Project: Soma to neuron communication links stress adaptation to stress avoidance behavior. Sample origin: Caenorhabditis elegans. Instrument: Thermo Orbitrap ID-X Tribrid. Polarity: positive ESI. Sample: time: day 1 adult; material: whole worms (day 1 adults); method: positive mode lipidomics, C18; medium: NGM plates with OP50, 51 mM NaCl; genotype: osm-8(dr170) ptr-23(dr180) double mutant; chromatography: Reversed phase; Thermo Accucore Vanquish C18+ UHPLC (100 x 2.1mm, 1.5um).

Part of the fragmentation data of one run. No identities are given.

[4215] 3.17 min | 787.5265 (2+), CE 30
166.1592;14
184.0728;52
184.1701;18
202.1078;10
284.1825;8
285.1806;8
341.2440;13
476.3168;14
485.2852;6
595.8917;9
617.9055;10
636.9328;7
637.4324;9
751.5322;14
787.5283;100
868.5587;7
1151.7466;10
1152.7279;6

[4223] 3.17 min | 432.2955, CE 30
88.0795;38
88.1120;81
96.8914;35
99.0443;39
101.0596;44
111.8586;38
119.0857;100
316.0090;36

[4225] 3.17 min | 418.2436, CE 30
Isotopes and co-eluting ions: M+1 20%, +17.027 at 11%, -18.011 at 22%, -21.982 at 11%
74.0967;69
88.1121;100
95.0852;55
99.0439;75
384.0149;56

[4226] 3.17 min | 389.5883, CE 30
59.0604;58
88.1122;100
123.0800;42
123.1169;57
143.0943;54
202.1075;38
317.8780;61

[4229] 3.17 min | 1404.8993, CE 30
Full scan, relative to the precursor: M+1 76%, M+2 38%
166.1586;100
216.1224;28
229.7610;21
298.2018;89
299.2066;28
341.2436;35
392.2545;21
423.3201;28
581.3808;47
582.3849;33
648.3018;19
706.5065;41
707.5110;30
988.1266;20
1148.7217;25
1273.8417;38
1404.9091;46

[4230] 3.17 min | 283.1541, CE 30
51.9258;68
75.9709;65
124.9988;67
283.1514;100

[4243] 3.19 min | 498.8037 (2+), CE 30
123.1167;36
159.0658;10
184.0733;6
184.1336;6
202.1073;19
216.1229;100
217.1260;7
284.1861;10
284.6833;28
285.1829;12
291.1933;18
298.2004;9
391.7436;57
392.2444;19
485.2839;15
498.8029;35
699.4061;30
700.4084;7

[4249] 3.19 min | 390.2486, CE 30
59.0605;60
80.9556;72
109.0642;78
123.0800;60
149.0233;100
159.8976;70

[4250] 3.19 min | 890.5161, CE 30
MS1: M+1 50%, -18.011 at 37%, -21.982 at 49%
104.1065;2
124.9995;2
184.0731;100
185.0765;3
707.4464;3
844.4780;3

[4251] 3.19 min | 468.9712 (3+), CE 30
177.1122;37
202.1078;85
211.1799;31
212.1661;35
216.1235;71
283.1771;44
312.7144;100
373.2956;30
397.5967;75
397.9320;34
468.9771;72
485.2878;40
528.3157;29
541.3472;50
918.6487;29
1227.2545;29

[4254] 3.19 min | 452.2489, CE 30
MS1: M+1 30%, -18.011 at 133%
82.1099;76
88.9113;54
89.0595;100
133.0860;76
159.8523;63
165.8801;55
239.1490;98

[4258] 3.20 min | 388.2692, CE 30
65.8825;23
87.9738;27
88.1121;100
91.9858;24
124.8894;29
184.0735;90
321.6590;24

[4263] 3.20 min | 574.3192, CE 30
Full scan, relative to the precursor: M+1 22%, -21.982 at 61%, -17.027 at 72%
111.1069;28
112.9758;31
119.0854;100
412.4368;33

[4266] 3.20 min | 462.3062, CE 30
88.1119;100
102.1278;99
190.8967;58
394.7193;59

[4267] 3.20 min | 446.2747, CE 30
61.0328;48
83.9268;43
88.1118;100
93.0829;40
103.8942;37
191.1277;46
235.2527;45
335.2289;65
381.3806;41

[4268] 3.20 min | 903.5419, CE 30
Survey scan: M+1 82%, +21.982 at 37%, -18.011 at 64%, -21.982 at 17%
95.9293;1
102.0914;1
104.1068;2
104.9318;2
106.8958;1
184.0732;100
185.0772;10
214.1275;2
296.9106;1
646.4017;1
870.5535;2
889.1862;2

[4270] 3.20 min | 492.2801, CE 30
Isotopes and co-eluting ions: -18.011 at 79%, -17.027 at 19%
88.1125;78
97.0646;87
146.9814;100
208.8998;72
250.8327;82

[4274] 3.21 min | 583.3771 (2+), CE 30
123.1171;18
184.1696;13
202.1077;15
216.1224;33
284.6843;12
285.1856;12
298.2036;12
334.7289;17
375.7676;24
426.7719;13
432.7835;15
476.3153;54
476.8193;21
485.2873;10
533.3325;20
583.3784;100
585.3763;10
868.5590;15

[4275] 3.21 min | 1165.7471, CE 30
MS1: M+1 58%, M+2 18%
123.1168;9
166.1594;16
184.1687;31
202.1081;8
216.1234;13
285.1816;16
298.1998;21
367.2609;8
467.3467;16
499.3005;13
581.3821;12
668.4454;12
750.5242;8
782.4784;20
864.5524;7
951.6270;11
1065.6525;12
1165.7458;100

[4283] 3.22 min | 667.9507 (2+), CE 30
184.0728;40
184.1697;25
202.1074;7
318.0824;6
476.3182;20
485.3221;9
517.3577;15
517.8536;8
581.6646;8
609.3140;7
617.9112;22
618.4083;12
667.9502;100
868.5546;9
1151.7203;8

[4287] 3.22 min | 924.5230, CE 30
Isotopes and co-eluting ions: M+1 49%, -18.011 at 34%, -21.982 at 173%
184.0732;100
185.0765;2
250.8611;2
354.8320;2
417.0786;2
741.4567;3

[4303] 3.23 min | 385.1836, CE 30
109.0649;100
123.0420;48
123.0816;44
284.7508;43

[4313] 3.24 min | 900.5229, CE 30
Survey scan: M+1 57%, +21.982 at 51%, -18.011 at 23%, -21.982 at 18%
104.1070;3
184.0731;100
185.0769;2
356.7438;1
523.0358;1
584.3476;2

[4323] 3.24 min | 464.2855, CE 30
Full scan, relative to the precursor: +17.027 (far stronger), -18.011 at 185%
57.9681;58
88.1122;100
92.4055;57
102.1277;79

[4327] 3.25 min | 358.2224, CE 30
52.2247;100
55.4658;93
71.3359;92
79.3879;98
84.0537;93

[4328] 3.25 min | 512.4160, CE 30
86.0963;42
89.0596;99
133.0862;100
184.0741;41
379.0421;30

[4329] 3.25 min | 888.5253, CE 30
124.9998;3
184.0732;100
185.0776;3
214.2714;1
216.0126;1
705.4354;2
869.1613;1
888.5327;3

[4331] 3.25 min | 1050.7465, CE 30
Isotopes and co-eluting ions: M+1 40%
184.0731;100
258.1107;4
504.3407;9
511.3892;12
517.9486;2
522.3557;59
522.4563;3
523.3616;4
528.4015;2
529.2958;2
529.3997;59
529.5056;2
530.4073;3

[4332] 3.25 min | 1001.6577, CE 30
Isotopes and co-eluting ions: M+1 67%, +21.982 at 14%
184.0730;100
233.8691;8
273.1275;7
504.3473;12
522.3547;100
523.3501;10

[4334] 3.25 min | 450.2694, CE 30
53.9923;91
97.0649;100
184.0727;93
236.7752;94

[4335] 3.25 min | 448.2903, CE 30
86.9789;38
88.1119;100
136.8370;31
162.8647;37
322.8911;37

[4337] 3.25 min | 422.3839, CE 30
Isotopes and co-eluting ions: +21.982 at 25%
64.4914;91
87.0440;100
147.9595;86

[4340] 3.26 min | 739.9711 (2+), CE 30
181.6476;7
184.0734;100
202.1078;11
246.1336;22
385.2755;7
517.3525;9
617.9061;19
739.9705;57
868.5494;9
946.2624;7
1151.7618;7
1295.7725;14
1296.7466;9

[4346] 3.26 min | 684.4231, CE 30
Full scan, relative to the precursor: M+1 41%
86.0963;3
104.1068;2
184.0730;100
185.0757;1
684.4241;6

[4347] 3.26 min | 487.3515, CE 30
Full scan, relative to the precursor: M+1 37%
225.9756;6
346.3332;100
347.3367;7

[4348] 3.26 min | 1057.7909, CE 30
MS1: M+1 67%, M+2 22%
124.9999;1
131.1146;1
184.0731;87
185.0765;2
258.1091;1
346.3351;2
511.3882;16
511.4779;1
528.3900;2
529.3991;100
529.5038;1
530.4016;5
543.4131;1

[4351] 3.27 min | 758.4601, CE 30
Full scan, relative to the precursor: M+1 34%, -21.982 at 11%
86.0964;4
104.1076;1
184.0731;100
185.0760;3
758.4585;5

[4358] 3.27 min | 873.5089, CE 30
104.1072;2
125.0001;2
184.0732;100
185.0766;3
186.0771;1
691.4502;2

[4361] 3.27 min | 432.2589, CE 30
88.1119;100
94.6904;58
101.2650;65
135.0801;65
146.5082;60
153.1452;69
161.6091;59
178.5573;64

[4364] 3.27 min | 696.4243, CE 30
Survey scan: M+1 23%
74.9901;2
123.9123;2
124.9994;2
184.0523;5
184.0731;100
325.1990;2
361.3408;2
515.5753;2

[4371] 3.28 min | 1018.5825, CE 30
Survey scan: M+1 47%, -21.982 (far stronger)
123.1172;11
166.1596;42
184.0737;11
242.2973;7
298.2008;100
581.3778;55
685.7834;8
864.5659;30
1018.5832;57

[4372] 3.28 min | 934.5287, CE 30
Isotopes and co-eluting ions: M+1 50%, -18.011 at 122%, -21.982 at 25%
100.0259;2
104.1069;3
125.0002;2
184.0731;100
185.0765;2
267.2744;2
313.2678;2
339.2908;6
340.2918;3
444.0499;2
505.8741;2
510.8822;2
554.8112;2

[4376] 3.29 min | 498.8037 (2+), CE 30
123.1166;52
159.0650;8
184.1331;14
202.1072;28
216.1229;89
217.1271;8
284.1855;11
284.6833;74
285.1837;25
291.1935;16
298.2002;10
391.7435;100
392.2451;43
485.2854;22
498.8034;53
528.3283;9
699.4054;22
742.4465;11

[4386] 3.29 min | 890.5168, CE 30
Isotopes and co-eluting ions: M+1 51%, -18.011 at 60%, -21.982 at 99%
104.1065;2
124.9996;2
184.0732;100
185.0757;3
707.4489;2
831.4421;1
844.4755;1
890.5188;2

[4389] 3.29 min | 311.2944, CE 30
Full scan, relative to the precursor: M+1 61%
69.0697;50
95.0856;46
96.1027;56
97.1013;57
109.1010;97
123.1168;100
151.1489;56
165.1639;59

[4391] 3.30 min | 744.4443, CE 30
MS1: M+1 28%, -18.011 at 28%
86.0964;3
104.1068;4
123.1167;3
151.9577;2
184.0523;4
184.0731;100
531.0664;2
561.3589;3
744.4522;5

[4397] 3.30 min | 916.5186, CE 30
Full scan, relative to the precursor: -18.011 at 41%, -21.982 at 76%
104.1070;5
172.0104;3
181.1613;3
184.0733;100
442.2133;3
733.4609;4

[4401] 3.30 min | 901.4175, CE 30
104.1070;4
105.0934;2
124.9997;3
184.0732;100
185.0761;5
215.9952;2
242.1756;1
269.0496;2
358.3076;2
829.3931;3
901.4178;38

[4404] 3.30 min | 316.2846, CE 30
60.0444;89
102.0913;96
111.0442;69
123.1170;59
174.0344;42
182.9747;41
216.1245;70
221.1168;65
298.3105;100
300.2188;45

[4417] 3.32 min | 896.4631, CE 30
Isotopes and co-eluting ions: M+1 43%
99.0802;4
116.9440;3
125.0001;3
153.0918;4
155.1074;6
184.0732;100
185.0770;8
225.1119;66
395.2060;21
713.4323;20
837.4373;4

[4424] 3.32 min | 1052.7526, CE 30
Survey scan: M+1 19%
184.0730;100
185.0760;12
262.1935;7
489.8099;7
522.3568;16
523.3616;27
524.3589;16
529.4006;20
530.4053;26
531.4077;11

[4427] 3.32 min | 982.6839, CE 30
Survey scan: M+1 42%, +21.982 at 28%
102.9915;10
104.1067;52
184.0728;100
231.0810;9
255.0545;11
511.3876;12
529.3975;56

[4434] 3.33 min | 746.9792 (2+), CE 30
184.0732;100
185.0773;5
202.1076;4
205.0254;4
214.9389;4
216.1241;17
349.6517;4
435.9698;4
498.3332;5
639.9183;7
746.9776;26
835.2455;4
1310.7947;5

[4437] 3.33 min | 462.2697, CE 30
52.4557;64
54.2497;71
75.7878;71
88.1120;100
101.5467;62
107.2793;63
116.5781;64
263.2104;60
439.0369;64

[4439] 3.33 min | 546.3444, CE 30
88.1122;45
95.9297;42
104.1068;100
133.9965;40
184.0722;49
486.2715;69
487.2699;100

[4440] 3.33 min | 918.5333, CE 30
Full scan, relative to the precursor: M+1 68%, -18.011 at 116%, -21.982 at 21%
104.1068;3
184.0732;100
185.0766;2
899.7803;2

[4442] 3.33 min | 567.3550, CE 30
77.9713;18
104.1068;100
173.8278;18
204.9264;19
339.8918;19
508.2782;26

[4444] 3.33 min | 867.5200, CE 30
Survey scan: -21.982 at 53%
104.1063;2
107.9142;1
125.0007;2
130.9361;1
140.0708;1
184.0731;100
185.0770;4
217.8781;1
464.8618;1
687.4222;5

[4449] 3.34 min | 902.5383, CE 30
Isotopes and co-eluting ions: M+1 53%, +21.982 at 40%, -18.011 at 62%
104.1067;2
124.9995;2
184.0732;100
185.0770;3

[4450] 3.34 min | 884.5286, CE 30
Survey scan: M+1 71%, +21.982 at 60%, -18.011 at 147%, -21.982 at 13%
104.1066;2
124.9997;2
148.1852;1
184.0731;100
185.0769;2
235.8322;1
305.2455;1
350.4201;1
364.8947;1
884.5344;4

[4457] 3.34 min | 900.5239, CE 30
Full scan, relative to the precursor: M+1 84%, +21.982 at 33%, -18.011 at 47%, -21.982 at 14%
104.1072;2
125.0002;2
184.0731;100
218.0720;1
248.2814;1
294.1126;1
301.0006;1
417.2446;1
501.0664;1
579.7462;1
668.4644;1
717.4686;2
830.4262;1
900.5317;2

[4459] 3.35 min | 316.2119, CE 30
60.0445;71
102.0911;63
111.0443;72
298.3123;100
316.2154;86

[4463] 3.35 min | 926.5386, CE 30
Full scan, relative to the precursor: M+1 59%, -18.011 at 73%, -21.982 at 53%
124.9999;3
155.8683;2
184.0522;4
184.0732;100
185.0778;5
511.1758;2
800.5598;2
867.4427;2
901.4148;2

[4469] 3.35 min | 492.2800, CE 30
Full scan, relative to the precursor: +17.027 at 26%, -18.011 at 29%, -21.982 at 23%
88.1120;100
157.8351;83
480.0288;87

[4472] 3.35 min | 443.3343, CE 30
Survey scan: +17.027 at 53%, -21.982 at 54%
57.9657;5
67.0013;5
184.0736;7
321.2115;6
331.1313;7
443.3335;100

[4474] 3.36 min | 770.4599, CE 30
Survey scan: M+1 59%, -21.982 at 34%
86.0962;4
129.1629;2
157.9416;2
184.0731;100
410.3457;2
497.1122;2
587.3779;4
630.9085;2
691.2499;2
711.3868;3
770.4528;5

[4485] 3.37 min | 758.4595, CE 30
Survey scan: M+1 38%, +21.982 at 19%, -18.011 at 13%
86.0965;2
184.0732;100
185.0783;2
291.1373;2
758.4550;4

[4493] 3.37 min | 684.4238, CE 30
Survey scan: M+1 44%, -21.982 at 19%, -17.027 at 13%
86.0963;2
184.0730;100
185.0770;3
245.1399;2
347.3688;2
470.3224;2

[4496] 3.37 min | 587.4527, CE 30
84.0815;30
102.0911;100
123.1171;79
131.1379;34
202.1073;80
207.8341;32
373.1657;36
529.4020;41

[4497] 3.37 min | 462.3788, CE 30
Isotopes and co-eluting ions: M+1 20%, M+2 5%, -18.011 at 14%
88.1121;100
102.1279;67
123.0800;46
169.0876;47
183.2028;50
184.0742;51
203.1639;51
282.2073;47
419.4814;48

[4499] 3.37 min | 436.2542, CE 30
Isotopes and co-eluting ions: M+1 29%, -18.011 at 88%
66.3309;55
79.8826;54
99.0444;100
123.1822;57
316.9111;64

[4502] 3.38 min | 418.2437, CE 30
58.9331;40
78.0268;37
88.1121;100
95.0853;69
97.0647;53
99.0443;55
102.1276;57
125.0595;44
162.0388;44
252.8429;44
265.2531;43
266.2559;44
340.2922;78
399.8654;46

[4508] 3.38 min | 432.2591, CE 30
88.1120;100
119.0862;58
135.0804;52
141.8940;32
183.0638;35

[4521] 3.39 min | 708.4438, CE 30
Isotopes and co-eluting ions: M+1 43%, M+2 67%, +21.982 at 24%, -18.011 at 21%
86.0963;3
184.0732;100
215.8266;1
525.3586;1
658.4128;3
